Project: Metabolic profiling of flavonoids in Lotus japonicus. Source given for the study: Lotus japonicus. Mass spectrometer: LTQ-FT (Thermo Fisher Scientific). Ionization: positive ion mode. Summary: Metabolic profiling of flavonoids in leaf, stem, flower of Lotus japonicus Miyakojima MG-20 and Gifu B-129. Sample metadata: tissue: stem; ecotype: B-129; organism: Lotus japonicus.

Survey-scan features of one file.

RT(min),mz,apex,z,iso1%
44.14,459.2224,1.1e4,1,38
44.15,476.2489,3.4e4,1,28
44.15,665.2814,3.1e4,1,42
44.15,542.3533,1.8e4,1,28
44.15,535.2149,1.3e4,1,32
44.17,547.3087,3.2e4,1,34
44.17,308.0005,2.3e4,-,-
44.17,530.2594,2.2e4,1,29
44.17,787.3589,9.6e3,1,30
44.19,1249.4482,1.0e4,1,52
44.22,304.6410,9.9e3,-,-
44.24,311.9946,8.6e3,-,-
44.25,1229.5535,9.2e3,1,54
44.27,1075.3429,1.5e4,1,77
44.29,235.1803,2.5e4,-,-
44.29,308.0005,2.1e4,-,-
44.30,645.2726,1.9e4,1,35
44.30,609.2672,1.7e4,-,-
44.30,599.2671,1.5e4,1,25
44.30,249.2061,1.4e4,-,-
44.30,405.2080,9.9e3,-,-
44.30,640.3174,8.5e3,-,-
44.30,1254.6467,8.2e3,1,70
44.32,594.3118,2.3e4,1,29
44.32,304.6406,1.1e4,-,-
44.34,309.9975,2.2e4,-,-
44.37,575.1943,2.3e4,1,28
44.37,892.3967,2.2e4,1,65
44.42,1251.6348,1.0e4,1,60
44.43,271.1878,3.3e4,-,-
44.43,884.6926,9.5e3,2,54
44.45,216.5552,2.2e4,2,24
44.45,927.1313,1.8e4,1,40
44.45,560.2336,1.2e4,1,30
44.47,919.1369,2.0e4,1,44
44.47,668.1390,1.9e4,2,77
44.47,434.1097,1.6e4,1,46
44.47,452.0861,1.1e4,2,49
44.48,288.0582,8.6e3,-,-
44.48,884.1908,8.3e3,-,-
